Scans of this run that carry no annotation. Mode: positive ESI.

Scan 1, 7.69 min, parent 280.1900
strong (>30%): 234.9511 257.9672 280.1871
medium (5-30%): 82.9453 175.1115 211.1115
weak (<5%): 84.9603 90.9767 107.0852 123.1160 136.0880 157.1012 159.1178 175.1484 216.9486 235.1317 240.0499 247.1338 252.9613 263.1642

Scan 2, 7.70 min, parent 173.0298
strong (>30%): 122.0192 150.0141
medium (5-30%): 99.0032 132.0035
weak (<5%): 97.0076 104.0085 151.0181 173.0300

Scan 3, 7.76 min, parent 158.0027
strong (>30%): 97.0076 106.9919 125.0024
medium (5-30%): 78.9972
weak (<5%): 128.9506 146.9612 148.0183

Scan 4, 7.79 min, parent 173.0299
strong (>30%): 122.0192 150.0142
medium (5-30%): 99.0033 132.0036
weak (<5%): 97.0077 151.0179 173.0304

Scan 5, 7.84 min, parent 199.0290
strong (>30%): 106.9919 125.0025 158.0029
medium (5-30%): 97.0076 128.9506 146.9613 176.0133
weak (<5%): 78.9972 135.9453 148.0184 153.9558 158.9612 159.0063 176.9808

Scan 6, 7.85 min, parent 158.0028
strong (>30%): 97.0076 106.9919 125.0025
medium (5-30%): 78.9972
weak (<5%): 128.9507 146.9613 148.0185

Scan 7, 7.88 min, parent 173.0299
strong (>30%): 122.0192 150.0141
medium (5-30%): 99.0032 132.0035
weak (<5%): 97.0076 151.0179 173.0301

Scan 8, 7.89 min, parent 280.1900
strong (>30%): 234.9511 257.9673 280.1873
medium (5-30%): 82.9451 252.9637
weak (<5%): 84.9598 90.9768 98.8545 109.1013 179.1069 216.9686 263.1614

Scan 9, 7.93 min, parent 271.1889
strong (>30%): 271.1884
medium (5-30%): 230.1407
weak (<5%): 148.0861 167.1635 181.1100 251.2812

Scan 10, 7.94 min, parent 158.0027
strong (>30%): 97.0076 106.9919 125.0025
medium (5-30%): 78.9972
weak (<5%): 128.9507 146.9613 148.0184

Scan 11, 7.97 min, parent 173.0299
strong (>30%): 122.0192 150.0142
medium (5-30%): 99.0033 132.0036
weak (<5%): 97.0077 151.0181 173.0300

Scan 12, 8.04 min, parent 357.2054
strong (>30%): 90.9768 357.2035
medium (5-30%): 220.9339 288.9212
weak (<5%): 129.1495 279.8828

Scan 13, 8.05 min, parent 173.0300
strong (>30%): 122.0192 150.0142
medium (5-30%): 99.0033 132.0036
weak (<5%): 97.0076 151.0181 173.0301

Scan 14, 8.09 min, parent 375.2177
strong (>30%): 375.2145
medium (5-30%): 95.0493

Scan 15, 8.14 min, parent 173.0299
strong (>30%): 122.0191 150.0141
medium (5-30%): 99.0032 132.0034
weak (<5%): 97.0075 151.0176 173.0300

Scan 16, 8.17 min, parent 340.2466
strong (>30%): 340.2464
medium (5-30%): 80.9480 90.9769 268.8819 303.2996 308.6791
weak (<5%): 92.1233 118.9862

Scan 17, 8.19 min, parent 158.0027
strong (>30%): 97.0076 106.9919 125.0025
medium (5-30%): 78.9972
weak (<5%): 102.0913 128.9506 130.0078 146.9613 148.0185

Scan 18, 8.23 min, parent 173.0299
strong (>30%): 122.0192 150.0141
medium (5-30%): 99.0032 132.0035
weak (<5%): 97.0076 151.0179 173.0300

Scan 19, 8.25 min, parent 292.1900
strong (>30%): 292.1876
medium (5-30%): 90.9763 121.1011 159.1167
weak (<5%): 81.0701 84.8959 95.0855 107.0856 109.0650 119.0851 222.9619 233.1153 290.2323

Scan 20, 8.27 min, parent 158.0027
strong (>30%): 97.0076 106.9919 125.0024
medium (5-30%): 78.9972
weak (<5%): 102.0913 128.9506 146.9611 148.0184

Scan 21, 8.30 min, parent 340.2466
strong (>30%): 340.2459
weak (<5%): 80.9481 170.0940 305.1749 336.7245

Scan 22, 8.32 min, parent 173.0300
strong (>30%): 122.0192 150.0142
medium (5-30%): 99.0033 132.0035
weak (<5%): 97.0075 151.0181 173.0301

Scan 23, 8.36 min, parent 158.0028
strong (>30%): 97.0076 106.9920 125.0025
medium (5-30%): 78.9972
weak (<5%): 128.9506 146.9612 148.0184

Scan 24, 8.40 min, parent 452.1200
strong (>30%): 138.1279 452.1222
medium (5-30%): 139.1315 205.0902 290.2476 324.2079
weak (<5%): 80.9478 111.9790 163.1327 203.1084 260.9505 268.3318 296.2180

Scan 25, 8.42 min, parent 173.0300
strong (>30%): 122.0193 150.0143
medium (5-30%): 99.0033 132.0036
weak (<5%): 97.0076 151.0181 173.0301

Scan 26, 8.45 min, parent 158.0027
strong (>30%): 97.0076 106.9919 125.0024
medium (5-30%): 78.9971
weak (<5%): 128.9506 146.9612 148.0184

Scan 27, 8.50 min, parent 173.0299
strong (>30%): 122.0192 150.0142
medium (5-30%): 99.0033 132.0035
weak (<5%): 97.0077 104.0085 151.0180 173.0301

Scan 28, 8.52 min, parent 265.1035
strong (>30%): 225.1962
medium (5-30%): 100.1121 265.1041
weak (<5%): 143.1180 196.9607

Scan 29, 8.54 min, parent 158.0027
strong (>30%): 97.0076 106.9919 125.0025
medium (5-30%): 78.9972
weak (<5%): 128.9506 146.9612 148.0184

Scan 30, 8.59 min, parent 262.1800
strong (>30%): 90.9767 262.1774
weak (<5%): 85.0650 135.0796 157.1004

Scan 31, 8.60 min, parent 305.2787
strong (>30%): 113.0598 114.0631 228.1958
medium (5-30%): 129.0184 185.0809 196.1703 229.1987 241.2274
weak (<5%): 81.0700 93.0698 95.0857 107.0855 107.9670 120.9682 123.1176 130.0224 145.0997 157.0131 161.1325 179.1434 265.1038 287.1643

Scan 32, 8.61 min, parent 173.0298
strong (>30%): 122.0192 150.0142
medium (5-30%): 99.0033 132.0035
weak (<5%): 97.0077 151.0178 173.0300

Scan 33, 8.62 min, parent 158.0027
strong (>30%): 97.0076 106.9919 125.0025
medium (5-30%): 78.9972
weak (<5%): 128.9506 146.9613 148.0184

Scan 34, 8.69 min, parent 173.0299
strong (>30%): 122.0192 150.0142
medium (5-30%): 99.0033 132.0035
weak (<5%): 97.0076 151.0178 173.0301

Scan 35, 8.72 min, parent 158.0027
strong (>30%): 97.0076 106.9919 125.0025
medium (5-30%): 78.9972
weak (<5%): 128.9507 146.9613 148.0184

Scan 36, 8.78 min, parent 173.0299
strong (>30%): 122.0192 150.0142
medium (5-30%): 99.0032 132.0035
weak (<5%): 97.0076 151.0179 173.0301

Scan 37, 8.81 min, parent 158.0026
strong (>30%): 97.0076 106.9919 125.0024
medium (5-30%): 78.9972
weak (<5%): 128.9506 130.0078 146.9611 148.0184

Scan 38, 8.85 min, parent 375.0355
strong (>30%): 245.0782
medium (5-30%): 246.0813
weak (<5%): 146.0814 161.8542 205.1026 269.1347

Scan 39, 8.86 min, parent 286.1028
strong (>30%): 245.0783
medium (5-30%): 149.0234 177.0546 231.0044 241.0021 246.0816
weak (<5%): 197.0119 222.9912 249.0144 259.0354

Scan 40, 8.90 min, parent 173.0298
strong (>30%): 122.0192 150.0142
medium (5-30%): 99.0033 132.0036
weak (<5%): 97.0076 151.0178 173.0301

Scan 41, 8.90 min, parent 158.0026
strong (>30%): 97.0076 106.9919 125.0025
medium (5-30%): 78.9972
weak (<5%): 128.9506 130.0083 146.9612 148.0184

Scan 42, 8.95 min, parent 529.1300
strong (>30%): 225.0434 269.0329 307.0480 325.0590
medium (5-30%): 84.9598 207.0327 243.0538 251.0223 270.0363 308.0515 326.0623
weak (<5%): 226.0467 252.0261 348.0739

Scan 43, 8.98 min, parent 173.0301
strong (>30%): 122.0191 150.0141
medium (5-30%): 99.0032 132.0035
weak (<5%): 97.0076 151.0179 173.0300

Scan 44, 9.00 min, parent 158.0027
strong (>30%): 97.0076 106.9919 125.0025
medium (5-30%): 78.9972
weak (<5%): 128.9506 130.0078 146.9612 148.0184

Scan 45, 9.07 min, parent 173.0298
strong (>30%): 122.0192 150.0141
medium (5-30%): 99.0032 132.0035
weak (<5%): 97.0076 151.0179 173.0301

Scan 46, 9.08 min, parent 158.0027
strong (>30%): 97.0076 106.9919 125.0025
medium (5-30%): 78.9972
weak (<5%): 128.9507 130.0077 146.9613 148.0184

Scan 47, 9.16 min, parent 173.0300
strong (>30%): 122.0192 150.0141
medium (5-30%): 99.0032 132.0035
weak (<5%): 97.0076 151.0177 173.0300

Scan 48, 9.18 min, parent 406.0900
strong (>30%): 278.1721
medium (5-30%): 246.1459 279.1756
weak (<5%): 221.1185 231.7642 248.1619 264.1562 389.1936 389.2438

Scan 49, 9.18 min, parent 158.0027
strong (>30%): 97.0076 106.9919 125.0024
medium (5-30%): 78.9972
weak (<5%): 128.9506 130.0078 146.9612 148.0184

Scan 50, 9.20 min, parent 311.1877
strong (>30%): 209.1173 237.1121
medium (5-30%): 153.0540 210.1204 238.1154 255.1221 260.9331 288.9273
weak (<5%): 90.9770 107.0604 107.0855 111.0435 148.0869 189.1126 230.1411 254.1402 256.1277 270.9190 278.9439 293.1737 311.1852

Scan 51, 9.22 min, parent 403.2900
strong (>30%): 403.2927
weak (<5%): 85.0292 310.7790 330.2140

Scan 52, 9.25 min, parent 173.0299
strong (>30%): 122.0192 150.0141
medium (5-30%): 99.0032 132.0035
weak (<5%): 97.0076 151.0180 173.0302

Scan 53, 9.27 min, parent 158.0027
strong (>30%): 97.0076 106.9919 125.0024
medium (5-30%): 78.9972
weak (<5%): 128.9505 148.0184

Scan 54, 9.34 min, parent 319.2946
strong (>30%): 242.2113
medium (5-30%): 210.1851 243.2146 255.2428
weak (<5%): 81.0700 95.0856 109.1012 175.1478 211.1890 225.1849 256.2452

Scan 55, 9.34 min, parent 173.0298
strong (>30%): 122.0191 150.0141
medium (5-30%): 99.0032 132.0034
weak (<5%): 97.0076 151.0179 173.0299

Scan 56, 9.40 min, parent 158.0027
strong (>30%): 97.0076 106.9919 125.0025
medium (5-30%): 78.9972
weak (<5%): 90.9767 102.0913 128.9507 130.0079 148.0184

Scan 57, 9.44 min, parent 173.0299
strong (>30%): 122.0192 150.0142
medium (5-30%): 99.0033 132.0035
weak (<5%): 97.0076 151.0179 173.0301

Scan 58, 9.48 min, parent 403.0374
strong (>30%): 403.0375
medium (5-30%): 150.0649 245.1138
weak (<5%): 90.9766 219.1006 261.1109

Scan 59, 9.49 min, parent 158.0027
strong (>30%): 97.0076 106.9920 125.0025
medium (5-30%): 78.9972
weak (<5%): 90.9767 102.0913 130.0078 148.0185

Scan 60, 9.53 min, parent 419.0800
strong (>30%): 419.0830
medium (5-30%): 404.0571
weak (<5%): 90.9769 323.9745 363.0279 389.0340 403.0503 405.0635

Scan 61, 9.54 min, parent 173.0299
strong (>30%): 122.0192 150.0141
medium (5-30%): 99.0032 132.0035
weak (<5%): 97.0076 145.0351 151.0180 173.0302

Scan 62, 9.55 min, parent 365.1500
strong (>30%): 365.1465
weak (<5%): 80.9479 81.0698 85.0645 95.0856 105.0700 107.0852 141.0612 163.1100 175.1438 232.2581 246.9413 248.1214 268.9259 329.1740

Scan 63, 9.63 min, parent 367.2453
strong (>30%): 197.2012 281.2581 367.2456
medium (5-30%): 282.2628 352.1826
weak (<5%): 80.0880 85.1011 87.0263 147.1180 162.9984 198.2045 261.1883 281.2283 305.2864

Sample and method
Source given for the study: environmental samples
Instrument: Q Exactive
Preparation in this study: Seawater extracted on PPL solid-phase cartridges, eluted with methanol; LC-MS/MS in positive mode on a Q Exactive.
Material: seawater dissolved organic matter
Extract: PPL solid-phase extraction
Method: positive mode
Title: Marine DOM Hawaii K-Bay Survey
Keywords: DOM, K-Bay, Hawaii, Environmental Metabolomics
